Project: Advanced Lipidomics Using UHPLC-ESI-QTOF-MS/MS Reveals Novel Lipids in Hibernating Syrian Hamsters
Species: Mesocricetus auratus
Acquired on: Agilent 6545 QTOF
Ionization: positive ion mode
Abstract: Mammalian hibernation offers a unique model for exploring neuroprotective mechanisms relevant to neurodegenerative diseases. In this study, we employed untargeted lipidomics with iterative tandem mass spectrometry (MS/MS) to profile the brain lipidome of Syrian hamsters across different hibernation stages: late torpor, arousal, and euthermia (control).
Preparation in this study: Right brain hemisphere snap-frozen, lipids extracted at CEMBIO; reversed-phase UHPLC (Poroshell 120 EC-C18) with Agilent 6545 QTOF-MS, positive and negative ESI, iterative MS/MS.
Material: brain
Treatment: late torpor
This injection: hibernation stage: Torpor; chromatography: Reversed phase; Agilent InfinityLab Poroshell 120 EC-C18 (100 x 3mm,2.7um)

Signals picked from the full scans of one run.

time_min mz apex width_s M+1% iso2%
11.82 1336.392 1.4e5 4 112 81
11.82 1335.391 1.1e5 4 - -
11.82 1295.364 5.4e4 4 107 72
11.82 1294.363 4.1e4 3 - -
11.82 691.527 3.0e4 3 40 9
11.82 833.611 7.8e3 4 - -
11.82 464.358 6.5e3 466 32 -
11.84 730.576 3.0e5 5 37 8
11.84 752.557 6.3e4 5 41 -
11.84 686.572 5.6e4 4 43 12
11.84 772.621 2.6e4 6 50 -
11.84 774.538 1.7e4 4 47 -
11.84 727.597 1.2e4 4 59 21
11.84 860.684 8.6e3 5 52 -
11.86 884.732 6.7e5 4 56 15
11.86 808.668 5.3e5 4 50 -
11.86 858.715 1.3e5 3 49 -
11.86 782.651 1.0e5 5 49 -
11.86 814.644 7.1e4 4 46 -
11.86 798.637 3.8e4 4 49 -
11.86 748.622 2.1e4 5 42 10
11.86 664.625 1.9e4 5 47 -
11.86 526.519 1.3e4 9 - -
11.86 856.690 9.8e3 4 54 -
11.86 830.676 9.2e3 5 54 -
11.87 848.661 9.2e5 5 53 12
11.87 826.679 6.8e5 4 51 13
11.87 756.592 5.7e5 5 44 9
11.87 822.644 1.8e5 5 45 11
11.87 800.661 1.3e5 4 46 -
11.87 778.573 9.4e4 6 40 -
11.87 864.633 3.6e4 5 49 -
11.87 1160.341 2.7e4 3 115 106
11.87 670.577 2.0e4 5 51 14
11.87 644.561 2.0e4 5 - -
11.87 646.612 1.6e4 4 - -
11.87 930.661 9.1e3 6 59 -
11.89 774.638 1.0e5 6 41 10
11.89 1201.369 4.8e4 4 115 -
11.89 577.519 2.0e4 4 45 -
11.89 800.554 1.7e4 7 54 -
11.89 866.659 1.4e4 6 - -
11.89 589.461 1.0e4 27 - -
11.91 667.528 1.8e5 3 40 9
11.91 873.267 1.1e5 4 78 64
11.91 832.240 5.0e4 3 - -
11.91 617.512 3.7e4 4 42 -
11.91 612.556 3.4e4 5 36 9
11.91 683.501 2.6e4 4 41 17
11.91 627.534 2.0e4 4 44 -
11.91 835.239 1.6e4 3 - -
11.91 640.588 1.3e4 24 47 32
11.91 341.305 1.3e4 6 - -
11.92 662.573 3.4e5 4 42 8
11.92 652.636 2.0e5 4 39 7
11.92 1410.410 9.1e4 3 114 86
11.92 1409.409 6.1e4 3 - -
11.92 594.582 4.3e4 4 44 12
11.92 782.606 4.2e4 5 46 12
11.92 1369.382 3.1e4 3 111 -
11.92 576.571 2.4e4 4 39 -
11.92 616.564 1.4e4 4 - -
11.92 703.598 1.3e4 7 46 -
11.92 804.587 1.3e4 5 48 -
11.92 638.572 1.2e4 5 48 -
11.92 620.596 1.0e4 6 43 -
11.92 643.527 7.0e3 7 - -
11.92 603.534 6.4e3 5 45 -
11.94 832.666 7.5e5 4 54 12
11.94 810.683 5.8e5 4 47 11
11.94 868.737 5.6e5 4 51 12
11.94 792.671 8.1e4 4 45 13
11.94 678.651 4.0e4 5 44 10
11.94 806.648 3.3e4 4 46 -
11.94 784.665 2.7e4 4 51 -
11.94 646.578 1.1e4 5 36 -
11.94 914.666 1.0e4 4 59 -
11.94 648.627 7.3e3 6 - -
11.96 813.687 5.2e5 4 47 10
11.96 835.668 9.6e4 4 82 -
11.96 787.669 2.3e4 4 56 28
11.96 581.561 1.1e4 14 37 26
11.96 840.656 6.5e3 4 - -
11.97 850.674 1.4e5 6 48 13
11.97 704.667 1.1e5 4 44 10
11.97 828.693 1.0e5 5 53 16
11.97 790.632 2.9e4 5 50 -
11.97 824.659 2.8e4 4 - -
11.97 802.675 2.2e4 4 - -
11.97 668.619 2.2e4 21 45 11
11.97 886.745 1.7e4 4 51 -
11.97 695.676 7.0e3 5 - -
11.97 647.615 6.4e3 7 - -
11.97 628.602 6.4e3 4 - -
11.97 666.637 6.0e3 5 - -
11.99 816.649 2.0e5 5 45 11
11.99 874.701 6.0e4 5 50 14
11.99 1484.428 4.5e4 3 118 93
11.99 1275.387 4.2e4 4 121 -
11.99 862.674 2.9e4 4 54 -
